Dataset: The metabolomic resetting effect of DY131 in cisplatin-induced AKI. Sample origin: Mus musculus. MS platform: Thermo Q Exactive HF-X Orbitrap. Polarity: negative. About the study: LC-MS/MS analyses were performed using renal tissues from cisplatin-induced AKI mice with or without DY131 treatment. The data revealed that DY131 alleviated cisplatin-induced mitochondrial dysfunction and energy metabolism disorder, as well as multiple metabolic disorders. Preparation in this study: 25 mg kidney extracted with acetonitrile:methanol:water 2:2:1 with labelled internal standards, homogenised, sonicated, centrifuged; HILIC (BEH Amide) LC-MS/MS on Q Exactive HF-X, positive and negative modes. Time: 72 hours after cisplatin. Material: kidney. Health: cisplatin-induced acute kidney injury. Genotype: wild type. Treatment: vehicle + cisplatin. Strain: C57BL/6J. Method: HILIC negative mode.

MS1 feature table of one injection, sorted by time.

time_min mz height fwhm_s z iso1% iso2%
6.44 254.015 2.4e4 13 - - -
6.44 153.029 2.4e4 10 - - -
6.44 168.102 2.3e4 25 - - -
6.44 247.989 1.2e4 5 - - -
6.45 337.078 1.8e5 4 - - -
6.45 254.981 1.1e5 4 - - -
6.45 244.093 2.6e4 6 - - -
6.45 315.081 2.5e4 13 - - -
6.45 398.123 1.4e4 6 - - -
6.47 159.065 2.2e5 4 - - -
6.47 274.111 4.4e4 4 - - -
6.47 202.035 3.6e4 6 - - -
6.47 185.081 2.9e4 27 - - -
6.47 169.061 2.4e4 7 - - -
6.47 93.033 1.8e4 6 - - -
6.47 183.004 1.3e4 7 - - -
6.48 245.113 4.5e4 3 - - -
6.48 189.076 2.6e4 7 - - -
6.48 79.956 2.3e4 24 - - -
6.48 278.000 2.2e4 5 - - -
6.48 139.050 1.8e4 9 - - -
6.48 192.066 1.7e4 15 - - -
6.50 173.008 1.6e5 6 - - -
6.50 179.037 6.6e4 18 - - -
6.50 445.131 3.9e4 5 - - -
6.50 164.038 3.7e4 8 - - -
6.52 167.996 2.8e5 11 - - -
6.52 115.039 1.8e5 9 - - -
6.52 158.909 3.4e4 12 - - -
6.52 297.004 3.3e4 8 - - -
6.52 311.168 2.7e4 16 - - -
6.52 132.029 1.5e4 8 - - -
6.53 175.060 8.3e4 5 - - -
6.53 112.998 7.4e4 21 - - -
6.53 85.003 6.1e4 22 - - -
6.53 239.077 5.4e4 4 - - -
6.55 130.086 2.0e5 201 - - -
6.55 148.039 4.8e4 29 - - -
6.56 308.098 2.3e5 6 - - -
6.56 102.055 2.0e5 4 - - -
6.56 108.044 2.2e4 16 - - -
6.58 214.071 2.2e5 4 - - -
6.58 256.236 6.1e4 57 - - -
6.58 323.038 5.3e4 11 - - -
6.59 227.064 1.7e5 6 - - -
6.59 291.130 1.3e5 4 - - -
6.59 167.043 1.1e5 6 - - -
6.59 481.164 1.0e5 4 - - -
6.59 125.034 8.7e4 6 - - -
6.59 109.039 8.6e4 9 - - -
6.59 329.086 5.8e4 5 - - -
6.59 133.013 4.4e4 22 - - -
6.59 327.181 4.0e4 29 - - -
6.59 206.154 3.4e4 29 - - -
6.59 208.057 2.8e4 6 - - -
6.59 265.020 2.4e4 6 - - -
6.59 284.267 2.3e4 10 - - -
6.59 203.020 2.3e4 6 - - -
6.61 143.070 2.7e5 6 - - -
6.61 309.170 4.6e4 29 - - -
6.61 137.035 3.5e4 9 - - -
6.61 399.041 2.7e4 8 - - -
6.62 377.059 1.9e5 9 1 14 -
6.62 152.034 6.9e4 26 - - -
6.62 86.024 3.3e4 23 - - -
6.62 206.048 3.0e4 7 - - -
6.62 92.024 2.2e4 8 - - -
6.62 300.120 1.3e4 16 - - -
6.65 216.087 2.1e5 7 - - -
6.65 245.113 1.2e5 4 - - -
6.65 71.013 4.7e4 4 - - -
6.65 325.184 2.0e4 8 - - -
6.67 299.097 5.3e4 4 - - -
6.68 113.034 1.1e5 4 - - -
6.68 129.055 1.1e5 8 - - -
6.68 261.037 4.5e4 8 - - -
6.68 233.154 2.2e4 27 - - -
6.68 150.055 2.0e4 4 - - -
6.70 173.067 1.9e5 4 - - -
6.70 207.013 1.2e5 5 - - -
6.70 380.062 1.2e5 4 - - -
6.70 267.071 3.7e4 4 - - -
6.70 305.027 2.5e4 7 - - -
6.70 295.227 2.0e4 4 - - -
6.72 159.065 1.3e5 5 - - -
6.72 156.066 7.2e4 6 - - -
6.72 362.049 2.5e4 9 - - -
6.72 318.058 1.6e4 4 - - -
6.73 249.054 2.5e4 9 - - -
6.73 160.910 2.0e4 5 - - -
6.75 152.001 1.7e5 12 - - -
6.75 116.070 1.4e5 12 - - -
6.75 200.032 1.3e5 8 - - -
6.75 383.114 4.6e4 8 - - -
6.76 232.082 1.0e5 4 - - -
6.76 292.072 8.5e4 5 - - -
6.78 78.958 2.8e5 4 - - -
6.78 210.053 2.7e5 5 - - -
6.78 830.322 2.4e5 4 - - -
6.78 256.095 2.3e5 4 - - -
6.78 257.042 2.2e5 4 - - -
6.78 228.064 2.1e5 5 - - -
6.78 197.021 2.0e5 4 - - -
6.78 770.300 1.3e5 4 - - -
6.78 398.119 9.8e4 4 - - -
6.78 319.090 6.5e4 5 - - -
6.78 166.050 5.1e4 30 - - -
6.78 158.909 2.6e4 9 - - -
6.79 73.028 2.7e5 6 - - -
6.79 120.037 1.5e5 274 - - -
6.79 253.009 9.6e4 5 - - -
6.81 114.935 1.9e5 18 - - -
6.81 158.081 5.5e4 7 - - -
6.82 281.027 1.1e5 8 - - -
6.82 157.122 7.8e4 14 - - -
6.82 96.008 3.6e4 35 - - -
6.84 181.985 2.3e5 5 - - -
6.84 369.043 7.9e4 4 - - -
6.84 144.065 5.4e4 20 - - -
6.85 113.023 2.5e5 5 - - -
6.85 182.021 2.0e5 14 - - -
6.85 114.018 1.9e5 14 - - -
6.85 367.104 1.7e5 4 - - -
6.85 159.029 1.6e5 4 - - -
6.85 323.037 9.4e4 12 - - -
6.85 167.996 7.8e4 3 - - -
6.85 221.066 7.1e4 12 - - -
6.85 273.072 6.9e4 11 - - -
6.85 173.081 3.1e4 14 - - -
6.88 138.019 9.8e4 217 - - -
6.88 309.170 3.8e4 7 - - -
6.90 140.011 2.4e5 4 - - -
6.90 78.958 1.8e5 6 - - -
6.90 171.102 1.1e5 39 - - -
6.90 152.034 8.3e4 4 - - -
6.90 267.011 6.6e4 7 - - -
6.90 381.062 4.5e4 11 - - -
6.91 572.079 2.3e5 3 - - -
6.91 539.150 1.0e5 4 - - -
6.91 199.000 6.7e4 6 - - -
6.91 110.024 6.7e4 255 - - -
6.91 170.045 6.2e4 6 - - -
6.91 176.034 5.6e4 77 - - -
6.91 187.097 5.0e4 8 - - -
6.93 166.983 4.7e4 53 - - -
6.96 85.028 2.4e5 6 - - -
6.96 231.062 1.5e5 4 - - -
6.96 207.050 6.5e4 4 - - -
6.96 186.040 4.7e4 8 - - -
6.97 168.027 2.6e5 5 - - -
6.97 321.094 1.7e5 3 - - -
6.97 196.022 1.6e5 3 - - -
6.97 228.048 9.8e4 5 - - -
6.97 99.006 5.3e4 33 - - -
6.97 362.048 4.2e4 9 - - -
6.97 353.038 3.5e4 5 - - -
6.99 784.151 2.7e5 4 1 38 -
6.99 112.998 9.0e4 21 - - -
6.99 615.069 8.9e4 4 - - -
6.99 365.058 5.1e4 4 - - -
6.99 244.014 5.0e4 5 - - -
6.99 91.029 2.6e4 36 - - -
7.00 261.072 2.1e5 4 - - -
7.00 288.119 1.6e5 3 - - -
7.00 337.062 1.3e5 5 - - -
7.00 105.018 4.2e4 199 - - -
7.00 488.161 3.9e4 5 - - -
7.02 131.034 1.1e5 18 - - -
7.02 166.013 8.1e4 8 - - -
7.02 359.044 4.3e4 5 - - -
7.03 177.039 1.0e5 7 - - -
7.07 241.011 1.6e5 4 - - -
7.07 160.024 1.4e5 6 - - -
7.07 200.056 1.2e5 4 - - -
7.07 306.076 2.8e4 15 - - -
7.07 253.217 2.4e4 31 - - -
7.07 150.055 2.2e4 30 - - -
7.07 140.034 2.1e4 12 - - -
7.07 303.233 1.6e4 6 - - -
7.08 332.171 1.2e5 4 - - -
7.08 204.050 1.2e5 4 - - -
7.08 129.055 9.7e4 33 - - -
7.08 189.076 8.3e4 4 - - -
7.08 174.991 4.1e4 30 - - -
7.08 125.034 2.7e4 31 - - -
7.08 185.081 2.7e4 20 - - -
7.08 160.910 2.3e4 7 - - -
7.08 71.013 2.2e4 12 - - -
7.08 335.074 1.9e4 4 - - -
7.10 154.061 2.6e5 28 - - -
7.10 308.991 5.8e4 4 - - -
7.10 96.008 3.1e4 15 - - -
7.10 100.003 2.9e4 31 - - -
7.10 164.071 2.4e4 9 - - -
7.11 112.050 1.7e5 100 - - -
7.11 174.051 1.4e5 4 - - -
7.11 235.991 4.0e4 12 - - -
7.11 123.055 2.9e4 10 - - -
7.11 269.212 1.8e4 7 - - -
7.13 236.987 1.6e5 10 - - -
